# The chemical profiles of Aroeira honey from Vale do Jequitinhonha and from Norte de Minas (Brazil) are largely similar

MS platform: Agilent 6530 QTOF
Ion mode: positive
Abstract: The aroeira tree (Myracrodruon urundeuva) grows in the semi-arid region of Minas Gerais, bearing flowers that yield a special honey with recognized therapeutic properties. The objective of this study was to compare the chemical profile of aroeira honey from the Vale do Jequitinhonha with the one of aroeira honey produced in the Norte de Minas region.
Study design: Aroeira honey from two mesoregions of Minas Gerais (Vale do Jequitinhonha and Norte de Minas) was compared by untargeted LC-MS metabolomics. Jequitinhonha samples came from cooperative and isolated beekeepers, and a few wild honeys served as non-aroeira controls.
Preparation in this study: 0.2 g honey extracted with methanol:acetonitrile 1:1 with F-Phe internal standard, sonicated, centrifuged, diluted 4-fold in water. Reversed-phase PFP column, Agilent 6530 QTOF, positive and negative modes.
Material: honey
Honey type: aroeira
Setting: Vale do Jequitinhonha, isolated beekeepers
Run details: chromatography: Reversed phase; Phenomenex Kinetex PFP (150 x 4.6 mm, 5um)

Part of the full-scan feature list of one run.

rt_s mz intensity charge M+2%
266 121.051 1.2e4 - -
270 106.066 5.8e3 - -
270 131.930 4.8e3 - -
278 118.920 5.5e3 - -
280 136.062 3.2e4 1 2
281 268.105 1.7e4 1 -
288 327.128 1.0e4 1 -
290 326.124 5.6e4 - -
290 121.064 6.5e3 - -
290 344.135 2.3e4 - -
291 237.087 5.4e3 1 -
292 146.060 3.9e4 1 -
298 121.059 7.3e3 - -
299 147.044 1.4e4 1 -
300 136.076 9.8e4 1 1
300 123.045 5.9e4 1 -
300 182.082 6.5e3 - -
301 165.055 2.5e4 1 -
301 119.049 2.4e4 1 -
305 121.051 1.1e4 - -
305 229.155 4.6e3 - -
307 276.145 3.2e4 - -
309 294.155 8.5e3 1 -
309 277.148 5.1e3 - -
325 232.154 7.3e3 - -
326 146.060 5.9e4 1 -
326 237.088 4.7e3 1 -
328 338.124 1.7e4 1 5
332 383.146 9.8e3 1 7
333 152.057 6.1e3 1 -
334 137.046 5.7e3 - -
337 162.103 6.6e3 1 -
337 121.062 1.3e4 - -
342 146.060 1.0e4 1 -
344 174.055 3.7e4 1 -
348 232.154 2.4e4 1 -
349 250.165 1.2e4 1 4
351 140.071 6.7e3 1 -
357 136.931 6.4e3 - -
360 121.051 1.1e4 - -
372 173.071 6.3e3 - -
374 106.066 6.7e3 - -
374 922.010 1.4e4 - -
375 292.118 2.8e4 1 3
375 310.129 8.0e4 - -
377 160.076 9.7e4 1 1
377 130.065 8.7e3 - -
382 174.149 3.7e5 1 1
382 409.197 7.0e3 1 -
392 313.136 4.3e3 1 -
392 283.137 4.5e3 - -
393 246.113 4.5e3 1 -
393 132.081 1.6e4 1 -
394 310.131 1.1e6 1 3
394 264.124 5.7e4 1 -
394 282.134 2.4e4 - -
394 372.103 5.4e3 - -
394 328.140 3.7e5 1 3
394 292.118 7.7e4 1 3
394 178.087 1.5e4 1 -
394 208.097 4.9e3 - -
394 162.091 4.7e3 - -
395 161.068 1.0e4 - -
396 501.158 1.1e4 1 -
396 693.218 5.2e3 - -
396 472.182 2.3e4 1 8
397 490.193 6.7e4 1 6
397 120.087 1.2e6 - -
397 103.055 4.8e5 1 -
397 350.122 2.4e5 1 4
397 107.050 2.0e5 1 1
397 166.086 1.0e5 1 1
397 149.060 2.7e4 1 -
397 512.174 2.7e4 1 7
397 369.112 1.1e4 1 6
397 102.047 5.1e3 - -
397 148.076 4.4e3 - -
398 121.084 4.2e5 1 -
398 131.049 9.8e4 1 1
398 105.070 2.5e4 - -
398 119.073 2.3e4 - -
398 105.045 1.6e4 1 -
398 366.094 1.4e4 1 -
398 118.065 1.3e4 - -
398 531.165 8.2e3 1 -
398 534.189 7.6e3 1 -
398 210.050 5.7e3 - -
399 204.034 8.6e3 - -
401 302.114 1.2e4 1 -
402 320.125 9.6e3 - -
404 242.101 5.3e3 - -
404 220.117 4.3e3 - -
405 189.066 1.2e4 1 -
405 136.931 6.0e3 - -
406 389.179 6.8e3 1 -
410 302.114 7.8e4 1 2
410 320.125 4.4e4 1 4
410 110.071 9.2e3 1 -
412 501.158 6.3e3 1 -
412 175.087 6.4e3 - -
413 280.119 1.5e4 - -
413 130.065 7.0e3 1 -
413 132.044 6.3e3 - -
413 298.129 4.6e3 - -
414 266.139 1.1e4 1 -
414 217.105 7.1e3 - -
416 158.060 6.4e3 1 -
417 389.178 2.1e4 1 -
417 118.919 4.5e3 - -
424 335.124 1.2e4 1 -
426 289.155 4.4e3 - -
426 132.081 6.0e3 - -
427 178.086 1.2e4 1 -
428 501.159 5.8e3 1 -
429 105.070 6.2e4 - -
429 106.070 6.7e3 - -
429 103.054 4.5e3 - -
432 266.139 4.1e4 - -
432 284.150 1.9e4 1 3
435 227.126 2.5e4 1 3
435 267.142 7.1e3 - -
435 186.149 4.8e3 - -
437 194.118 5.0e3 - -
440 121.047 2.2e4 1 -
440 118.065 1.6e4 - -
440 138.072 2.2e5 1 -
440 170.081 3.4e4 1 -
440 125.040 2.5e4 1 -
440 124.076 1.0e4 - -
440 184.077 6.6e3 1 -
445 428.181 4.7e3 1 -
448 176.107 7.2e3 1 -
450 121.052 8.1e3 - -
452 203.053 5.3e3 - -
453 220.134 1.6e4 1 -
453 373.184 5.6e3 1 -
454 529.153 2.4e4 1 5
455 520.202 8.0e3 1 9
456 136.075 1.2e4 1 -
462 179.070 5.1e3 1 -
462 322.129 6.4e3 1 -
462 165.102 5.1e3 1 -
462 294.134 4.8e3 1 -
463 340.140 1.5e5 1 3
463 358.150 7.2e4 1 4
463 380.132 8.5e3 - -
463 121.058 6.1e3 - -
464 105.070 4.6e3 - -
464 367.100 4.3e3 1 -
464 220.134 5.6e4 1 -
464 238.144 1.3e4 1 -
465 261.131 1.7e4 - -
465 162.056 4.5e3 - -
466 529.153 5.4e3 1 -
467 360.106 4.9e3 1 -
468 247.108 5.9e3 1 -
471 227.126 8.6e3 - -
472 130.065 4.5e3 - -
472 337.140 5.3e3 - -
474 121.052 7.8e3 - -
477 327.134 4.6e3 - -
478 137.060 3.2e5 1 1
478 161.060 4.0e4 1 -
478 196.097 2.3e4 1 -
478 118.065 1.9e4 - -
478 121.064 1.8e4 1 -
478 119.072 8.0e3 - -
478 118.042 6.6e3 - -
478 123.081 6.5e3 1 -
478 240.061 4.5e3 - -
478 150.092 3.1e5 1 -
478 179.071 1.9e5 1 1
478 133.065 9.9e4 1 -
478 109.065 5.8e4 1 -
478 135.080 4.3e4 1 -
478 501.159 1.6e4 1 9
478 105.070 1.4e4 - -
478 103.055 6.1e3 - -
478 107.050 4.8e3 - -
482 529.153 1.8e4 1 9
482 272.092 7.8e3 1 -
483 367.100 6.5e3 - -
484 121.051 8.5e3 - -
485 192.102 7.9e3 1 -
490 135.080 7.0e3 - -
490 201.103 4.3e3 - -
493 245.099 5.8e3 - -
493 371.168 5.4e3 1 -
494 389.178 1.0e4 1 -
495 188.071 4.5e3 1 -
495 367.150 5.9e4 1 4
495 389.133 5.5e3 1 12
495 144.081 5.0e3 - -
496 349.140 6.1e4 1 3
496 229.097 8.2e3 1 -
496 146.060 6.0e3 1 -
497 299.103 8.7e3 1 -
498 323.160 1.4e4 - -
501 265.109 1.3e4 1 -
501 232.133 4.4e3 1 -
502 345.144 4.4e3 1 -
506 305.156 2.9e4 1 2
506 227.126 1.4e4 1 -
507 499.143 4.9e3 1 -
508 190.123 7.8e3 1 -
509 371.168 8.1e3 1 -
510 319.132 6.9e3 1 -
511 389.179 7.9e3 1 -
512 299.103 7.3e3 1 -
515 144.081 1.2e5 1 -
515 345.144 7.8e3 1 -
515 243.044 5.9e3 - -
515 115.054 5.7e3 - -
515 160.076 5.6e3 - -
515 249.062 5.2e3 - -
516 188.071 4.3e5 1 1
516 146.060 1.2e5 1 1
516 159.092 4.1e4 1 -
516 132.081 4.0e4 1 -
516 118.065 3.8e4 1 -
516 170.060 2.3e4 1 -
516 143.073 2.3e4 - -
516 130.065 1.5e4 1 -
516 142.065 1.1e4 - -
516 205.097 9.4e3 - -
516 190.123 9.1e3 1 -
516 115.055 5.6e3 - -
516 117.059 6.9e3 - -
516 243.046 5.8e3 - -
516 289.119 4.6e3 1 -
516 373.183 4.5e3 - -
517 120.081 7.5e3 1 -
518 227.126 1.3e4 1 -
519 131.930 4.5e3 - -
520 384.156 1.1e4 1 -
520 324.135 9.2e3 - -
520 331.129 8.0e3 1 -
522 275.146 5.4e3 1 -
524 259.108 7.5e3 1 -
524 289.119 8.6e4 1 3
526 293.100 1.4e4 1 -
526 499.142 5.8e3 1 -
526 263.140 5.0e3 1 -
527 266.129 4.8e3 1 -
527 266.130 5.3e3 1 -
528 371.168 2.9e4 1 -
530 227.126 4.9e4 1 2
530 425.148 4.8e3 1 -
531 136.076 1.1e4 - -
532 137.060 6.4e4 1 -
532 109.065 3.8e4 1 -
532 165.055 3.6e4 1 -
532 249.008 1.6e4 1 -
532 227.030 9.4e3 1 -
532 187.037 8.6e3 1 13
532 585.129 8.4e3 1 -
532 221.012 7.9e3 1 -
532 233.030 6.4e3 1 -
532 102.005 5.7e3 - -
532 385.061 1.0e4 1 -
532 144.996 5.8e3 1 -
532 184.028 5.3e3 - -
532 170.031 4.7e3 2 -
532 121.064 4.7e3 - -
533 188.986 5.0e3 1 -
533 499.143 8.4e3 1 -
534 144.081 4.7e4 1 -
534 289.126 1.8e4 1 6
534 303.135 1.7e4 1 -
534 132.081 1.5e4 1 -
536 130.065 4.3e3 - -
537 349.184 2.4e4 1 4
538 118.065 5.4e3 - -
539 146.061 8.1e5 1 1
539 117.058 4.9e3 - -
540 211.131 3.1e4 1 -
540 273.102 7.3e3 - -
540 135.117 4.3e3 - -
541 227.126 1.1e4 - -
542 130.159 5.0e4 1 -
542 209.115 6.7e3 - -
544 263.140 4.5e3 - -
546 303.135 1.6e4 1 -
548 121.051 7.2e3 - -
548 455.153 6.3e3 1 -
550 373.184 1.3e4 1 -
550 227.125 1.3e4 1 -
550 244.097 6.7e3 1 -
551 435.236 2.1e4 1 54
551 135.117 1.9e4 1 -
551 153.128 1.6e4 1 -
551 263.073 1.5e4 1 -
551 325.073 7.6e3 - -
551 445.266 7.2e3 1 -
551 247.095 5.4e3 - -
551 387.170 4.8e3 - -
551 109.101 4.3e3 - -
552 211.131 1.7e5 1 1
552 451.214 1.2e5 1 35
552 273.102 4.0e4 1 2
552 461.243 3.7e4 1 6
552 190.112 1.4e4 2 -
552 209.085 1.1e4 1 -
552 257.124 1.1e4 - -
552 513.214 1.1e4 1 -
552 107.085 9.7e3 - -
552 127.007 8.2e3 - -
552 467.187 7.2e3 1 51
552 321.032 7.1e3 - -
552 181.106 6.1e3 2 -
552 323.030 4.8e3 - -
552 255.091 4.8e3 - -
552 455.208 4.3e3 - -
552 279.046 4.3e3 - -
552 478.233 4.3e3 1 -
552 195.157 7.6e3 1 -
553 229.097 7.0e3 1 -
554 242.944 5.7e3 - -
555 147.056 5.7e3 - -
555 225.110 2.7e4 1 -
556 287.103 9.6e3 - -
557 144.066 5.4e3 1 -
557 209.115 2.1e4 1 -
561 144.081 1.1e4 1 -
562 218.997 5.4e3 - -
562 135.045 4.9e4 1 -
562 225.014 7.6e3 1 -
562 194.975 4.7e3 - -
563 409.184 5.4e3 - -
564 393.210 1.8e4 1 4
567 323.111 2.4e4 1 5
567 121.063 1.3e4 - -
567 333.152 2.0e4 1 7
568 273.095 9.2e3 - -
569 409.184 1.0e4 1 -
570 272.092 1.8e4 - -
570 215.126 4.7e3 - -
571 121.051 7.2e3 - -
572 274.119 6.3e3 1 -
573 135.044 2.1e4 1 -
573 109.065 9.0e3 - -
574 152.071 1.0e4 - -
574 473.192 8.0e3 - -
574 121.055 7.0e3 - -
574 144.045 3.0e4 1 -
575 190.050 1.8e4 1 -
576 457.197 1.2e4 - -
577 144.081 2.7e4 1 -
577 146.060 9.9e3 1 -
579 289.162 4.5e3 1 -
580 121.064 1.7e4 1 -
580 144.175 2.5e4 1 -
580 120.081 5.9e3 - -
581 199.087 6.9e3 1 -
582 309.124 4.2e4 1 5
582 169.076 5.0e4 1 -
583 283.108 7.5e3 - -
585 513.158 5.7e3 1 -
588 437.236 1.6e4 1 5
588 371.168 9.9e3 1 -
588 351.105 1.5e4 1 6
589 381.117 6.6e3 - -
590 384.156 1.3e4 1 6
592 457.197 1.6e4 1 6
592 130.065 7.6e3 - -
593 339.135 4.9e4 1 4
595 377.179 1.4e4 1 -
595 499.142 1.5e4 1 7
595 249.110 1.4e4 1 -
595 174.055 1.0e4 1 -
595 209.117 6.5e3 - -
596 135.044 5.3e3 - -
597 337.090 5.0e3 1 -
599 295.145 3.7e4 1 4
600 309.125 4.8e3 1 -
600 309.123 6.3e3 1 -
600 307.145 5.7e3 - -
601 317.121 1.6e4 1 -
602 121.052 7.8e3 - -
604 170.057 6.7e3 - -
604 397.140 5.9e3 1 -
605 271.087 5.9e3 1 -
606 355.173 1.9e4 1 -
606 339.136 8.8e5 1 3
606 361.116 3.0e4 1 -
606 293.129 1.3e4 1 -
606 175.088 9.3e3 - -
606 121.064 9.1e3 - -
606 194.082 6.3e3 - -
606 383.098 5.5e3 1 -
606 206.082 4.8e3 - -
606 158.060 4.4e3 1 -
607 351.105 1.8e4 1 6
608 120.081 2.4e4 1 -
608 481.262 1.2e4 1 -
609 334.108 4.7e3 - -
610 121.051 7.8e3 - -
610 309.160 7.0e3 - -
610 455.181 5.7e3 1 -
612 371.168 1.4e4 1 6
